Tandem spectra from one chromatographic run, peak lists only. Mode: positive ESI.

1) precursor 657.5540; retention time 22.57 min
138.0778, 0.02; 348.3051, 0.07; 460.4503, 1.00; 461.2636, 0.03; 485.5315, 0.03; 486.4851, 0.09;
487.3979, 0.02; 518.4588, 0.20; 541.5302, 0.03; 544.4961, 0.04; 545.4977, 0.59; 583.6745, 0.05;
597.6117, 0.25; 639.5369, 0.03; 640.5193, 0.06

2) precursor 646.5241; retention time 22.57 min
154.1225, 0.15; 155.1261, 0.04; 380.2744, 0.05; 422.3471, 0.05; 423.3502, 0.05; 445.3471, 0.05;
476.4070, 0.08; 477.4092, 0.23; 491.3919, 0.05; 492.3991, 0.16; 519.4139, 0.03; 534.3972, 0.05;
535.4043, 0.12; 544.4647, 0.09; 556.4702, 0.10; 557.4719, 1.00; 630.5245, 0.19; 646.5187, 0.30

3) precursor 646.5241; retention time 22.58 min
476.5048, 0.04; 477.4727, 0.11; 491.4954, 0.04; 492.4820, 0.10; 534.4834, 0.10; 535.4990, 0.14;
556.5979, 0.05; 557.5797, 0.34; 629.5710, 0.06; 630.6298, 1.00; 631.5674, 0.02

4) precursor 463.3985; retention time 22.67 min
197.1775, 0.03; 309.3157, 0.25; 351.3040, 1.00; 351.9387, 0.06; 391.4043, 0.04; 405.4108, 0.03;
419.3705, 0.03; 445.4314, 0.09; 446.2452, 0.02; 448.4023, 0.02

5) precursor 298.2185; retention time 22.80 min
98.1133, 0.07; 109.1141, 0.09; 123.1626, 0.05; 142.1062, 0.08; 152.1476, 0.05; 191.1858, 0.05;
240.1632, 0.06; 242.1024, 0.04; 252.3068, 0.04; 253.2890, 0.19; 256.2863, 0.07; 262.2972, 0.21;
263.3028, 0.06; 267.3340, 0.22; 270.3173, 0.07; 279.3168, 0.11; 280.2635, 1.00; 281.3189, 0.39

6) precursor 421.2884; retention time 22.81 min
155.0099, 0.04; 164.1047, 0.06; 200.1224, 0.04; 201.1355, 0.03; 202.1227, 0.10; 220.1718, 0.58;
258.2162, 1.00; 266.2968, 0.57; 267.2728, 0.23; 299.2119, 0.04; 363.3623, 0.03; 365.2607, 0.06;
375.3403, 0.04; 376.2987, 0.06; 385.3519, 0.03; 402.3990, 0.04; 403.3878, 0.37; 404.3087, 0.17

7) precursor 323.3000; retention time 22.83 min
109.0611, 0.06; 123.0450, 0.11; 137.0319, 0.04; 151.1710, 0.04; 165.1207, 0.07; 179.1338, 0.05;
181.1271, 0.05; 193.1807, 0.04; 211.1410, 0.06; 239.1425, 0.05; 247.3005, 0.04; 253.2241, 0.04;
265.2402, 0.22; 267.2327, 0.13; 277.2572, 0.07; 281.3488, 0.05; 287.2578, 0.16; 305.2688, 1.00

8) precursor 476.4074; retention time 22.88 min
209.1517, 0.05; 235.1630, 0.03; 321.2854, 0.14; 322.2756, 0.03; 347.3012, 0.02; 363.2781, 0.23;
364.3041, 1.00; 365.3018, 0.09; 403.2880, 0.04; 419.3964, 0.03; 420.2605, 0.06; 431.3065, 0.16;
433.3419, 0.06; 441.3758, 0.02; 458.3889, 0.18; 459.3462, 0.13; 460.3731, 0.04; 467.6978, 0.05

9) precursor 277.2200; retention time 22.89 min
111.0814, 0.33; 123.1389, 0.08; 135.0181, 0.33; 137.0894, 0.18; 146.1225, 0.07; 149.0949, 0.16;
151.0438, 0.22; 161.0381, 0.10; 163.0734, 0.25; 165.1004, 0.30; 175.0706, 1.00; 179.0881, 0.07;
189.2178, 0.07; 193.1408, 0.19; 203.1247, 0.46; 221.2011, 0.09; 235.2508, 0.07; 259.2037, 0.75

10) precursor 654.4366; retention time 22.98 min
285.1470, 0.24; 309.2314, 0.07; 341.1957, 1.00; 342.0056, 0.04; 541.3786, 0.07; 542.4612, 0.05;
553.3499, 0.47; 578.3444, 0.04; 591.5263, 0.05; 593.6519, 0.04; 594.5483, 0.05; 596.7097, 0.05;
598.5466, 0.04; 608.7690, 0.08; 609.4306, 0.50; 635.5660, 0.04; 636.5032, 0.15; 637.4277, 0.07

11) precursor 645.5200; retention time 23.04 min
156.1385, 0.02; 378.2599, 0.02; 489.3799, 0.01; 490.3859, 0.38; 491.3895, 0.01; 532.3849, 0.04;
533.3900, 0.16; 555.4617, 0.03; 645.5149, 1.00

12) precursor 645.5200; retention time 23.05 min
377.3210, 0.03; 378.3442, 0.05; 476.4841, 0.02; 489.5118, 0.08; 490.4538, 1.00; 491.3748, 0.06;
532.4724, 0.45; 533.4594, 0.82; 534.0904, 0.04; 555.5536, 0.06; 584.5732, 0.03; 599.6339, 0.02;
627.6138, 0.03; 628.5826, 0.13

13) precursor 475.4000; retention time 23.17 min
209.1516, 0.03; 321.2873, 0.14; 363.2955, 0.48; 364.2723, 0.05; 401.2326, 0.04; 403.3608, 0.04;
417.3784, 0.03; 419.2129, 1.00; 419.8264, 0.04; 457.3987, 0.17; 460.3880, 0.10; 466.2479, 0.08;
466.8949, 0.04

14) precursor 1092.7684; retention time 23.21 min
309.2692, 0.67; 310.1768, 0.02; 335.3674, 0.03; 353.3880, 0.10; 441.2709, 0.10; 485.4838, 0.03;
573.4661, 0.03; 617.5739, 0.02; 661.5131, 0.03; 767.6094, 0.05; 987.8600, 0.03; 1031.8109, 0.05;
1057.7430, 0.02; 1074.6014, 0.05; 1075.8225, 1.00

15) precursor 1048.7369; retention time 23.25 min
309.2466, 0.65; 335.2748, 0.04; 353.2575, 0.08; 397.2664, 0.02; 441.4657, 0.06; 485.3995, 0.03;
529.4464, 0.02; 573.4523, 0.02; 723.5031, 0.05; 987.8324, 0.03; 1030.5353, 0.04; 1031.8276, 1.00

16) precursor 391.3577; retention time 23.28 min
95.1076, 0.10; 97.0980, 0.13; 109.1093, 0.19; 113.0679, 0.08; 123.1043, 0.19; 125.0353, 0.09;
137.1195, 0.09; 149.0908, 0.33; 151.1249, 0.18; 165.1168, 0.07; 167.1477, 0.09; 191.1900, 0.22;
233.2531, 0.09; 277.3357, 0.09; 279.2104, 0.18; 333.3705, 0.08; 335.2208, 0.07; 373.3582, 1.00

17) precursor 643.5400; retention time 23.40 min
378.2491, 0.15; 445.4264, 0.10; 460.4275, 0.32; 475.4131, 0.14; 489.5447, 0.04; 490.4335, 0.26;
501.4000, 0.06; 504.4536, 0.08; 516.4596, 0.05; 530.5219, 0.05; 531.4247, 1.00; 532.5236, 0.06;
557.4808, 0.58; 558.5804, 0.04; 587.5055, 0.15; 613.6182, 0.21; 615.6248, 0.13; 625.6439, 0.06

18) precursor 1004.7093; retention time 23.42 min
309.2734, 0.63; 310.1189, 0.02; 335.2778, 0.05; 353.3096, 0.08; 397.2683, 0.03; 441.3045, 0.07;
485.3980, 0.03; 573.4475, 0.02; 679.5365, 0.04; 899.7509, 0.02; 943.7916, 0.03; 987.7249, 1.00;
988.3375, 0.03

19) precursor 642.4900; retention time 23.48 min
445.3880, 0.11; 457.4385, 0.04; 459.5387, 0.05; 488.4803, 0.15; 489.4680, 1.00; 490.4641, 0.06;
526.5197, 0.16; 530.4909, 0.33; 555.6052, 0.07; 556.5439, 0.32; 557.5451, 0.53; 569.5325, 0.70;
570.5552, 0.05; 586.5335, 0.13; 596.6243, 0.05; 612.5491, 0.58; 624.5748, 0.27; 627.5709, 0.18

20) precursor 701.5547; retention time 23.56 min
504.3064, 0.05; 517.4047, 0.06; 588.4348, 0.11; 589.5500, 0.16; 590.5711, 0.06; 600.4879, 0.05;
615.5594, 0.14; 638.4885, 0.10; 640.4227, 0.07; 641.5842, 0.24; 642.5061, 0.11; 643.5759, 1.00;
644.4981, 0.06; 656.5812, 0.07; 665.5081, 0.18; 669.5552, 0.07; 683.4713, 0.23; 684.5691, 0.19

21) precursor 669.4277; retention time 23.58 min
171.0489, 0.20; 199.1918, 0.21; 475.4055, 1.00; 477.1568, 0.11; 517.7805, 0.15; 518.5237, 0.20;
557.5500, 0.18; 595.4441, 0.10; 609.4899, 0.21; 610.5427, 0.11; 611.4650, 0.35; 613.3551, 0.15;
618.3519, 0.09; 619.1534, 0.10; 639.5827, 0.20; 651.5107, 0.30; 652.4987, 0.11; 653.6812, 0.10

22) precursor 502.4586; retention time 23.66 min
140.1734, 0.09; 251.2950, 0.05; 363.4394, 0.50; 364.1663, 0.03; 390.4269, 1.00; 391.2026, 0.09

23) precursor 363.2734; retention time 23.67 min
123.0570, 0.08; 149.0179, 0.08; 151.0650, 0.07; 191.2013, 0.06; 209.1223, 0.42; 241.1832, 0.07;
247.1892, 0.10; 251.1724, 0.12; 265.1078, 0.06; 289.2130, 0.10; 291.1903, 0.14; 305.2854, 0.08;
307.1646, 0.32; 317.3358, 0.10; 327.2713, 0.09; 344.2709, 0.06; 345.3017, 1.00; 348.2209, 0.09

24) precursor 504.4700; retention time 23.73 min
140.1204, 0.06; 141.1168, 0.03; 251.2076, 0.03; 252.2301, 0.03; 363.4066, 0.16; 364.3855, 0.38;
365.3438, 0.05; 390.4536, 0.42; 391.3661, 1.00; 392.3090, 0.12

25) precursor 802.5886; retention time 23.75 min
283.2682, 0.60; 327.2809, 0.02; 415.3345, 0.06; 503.3718, 0.02; 741.6459, 0.02; 785.0724, 0.10;
785.6749, 1.00; 786.3584, 0.03

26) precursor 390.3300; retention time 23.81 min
140.0580, 0.64; 167.0065, 0.10; 168.1683, 0.22; 251.2333, 0.70; 277.1959, 1.00; 278.2823, 0.21;
306.1830, 0.69; 307.2037, 0.21; 317.2572, 0.11; 330.2470, 0.14; 333.3140, 0.10; 334.2876, 0.24;
336.3450, 0.26; 345.3983, 0.23; 354.3493, 0.09; 362.2404, 0.15; 372.3308, 0.90; 373.2996, 0.33

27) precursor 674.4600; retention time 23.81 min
133.0841, 0.05; 140.1434, 0.13; 184.0731, 1.00; 277.3100, 0.04; 323.1866, 0.08; 326.3919, 0.04;
350.8916, 0.04; 382.1805, 0.04; 417.1359, 0.04; 428.6746, 0.04; 449.3775, 0.05; 450.3761, 0.05;
507.4559, 0.04; 546.0164, 0.04; 561.4861, 0.04; 615.5353, 0.06; 616.5405, 0.24; 617.5421, 0.13

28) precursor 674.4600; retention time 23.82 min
184.1112, 0.04; 527.4094, 0.06; 534.5297, 0.04; 544.4168, 0.08; 545.3478, 0.65; 561.5059, 0.16;
562.4852, 0.18; 583.5112, 0.14; 601.3260, 1.00; 602.3399, 0.04; 614.5587, 0.06; 615.5651, 0.09;
616.6068, 0.34; 617.6418, 0.07; 629.4719, 0.04; 639.5000, 0.26; 656.6203, 0.30; 657.4943, 0.57

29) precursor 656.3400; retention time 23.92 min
113.0611, 0.06; 123.8553, 0.06; 140.1427, 0.15; 292.2010, 0.23; 293.1359, 0.06; 293.2035, 0.19;
376.2590, 0.77; 377.2625, 1.00; 439.8328, 0.08; 487.4311, 0.14; 515.3654, 0.08; 527.3640, 0.16;
543.4442, 0.26; 544.4510, 0.10; 549.5193, 0.06; 583.5239, 0.10; 584.5336, 0.07; 611.4239, 0.85

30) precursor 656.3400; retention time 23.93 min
390.4319, 0.02; 486.5871, 0.02; 487.5677, 0.07; 501.5877, 0.03; 502.5057, 0.05; 516.5752, 0.03;
542.5625, 0.04; 543.5110, 0.24; 544.4996, 0.06; 583.6729, 0.03; 598.6776, 0.02; 610.5082, 0.09;
611.4988, 0.28; 638.4651, 0.06; 639.4218, 1.00; 640.5452, 0.04

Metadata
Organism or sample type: Homo sapiens
Acquired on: LTQ Orbitrap Velos
Material: primary human airway epithelial cells
Treatment: mock infection
Time: 0 h
Method: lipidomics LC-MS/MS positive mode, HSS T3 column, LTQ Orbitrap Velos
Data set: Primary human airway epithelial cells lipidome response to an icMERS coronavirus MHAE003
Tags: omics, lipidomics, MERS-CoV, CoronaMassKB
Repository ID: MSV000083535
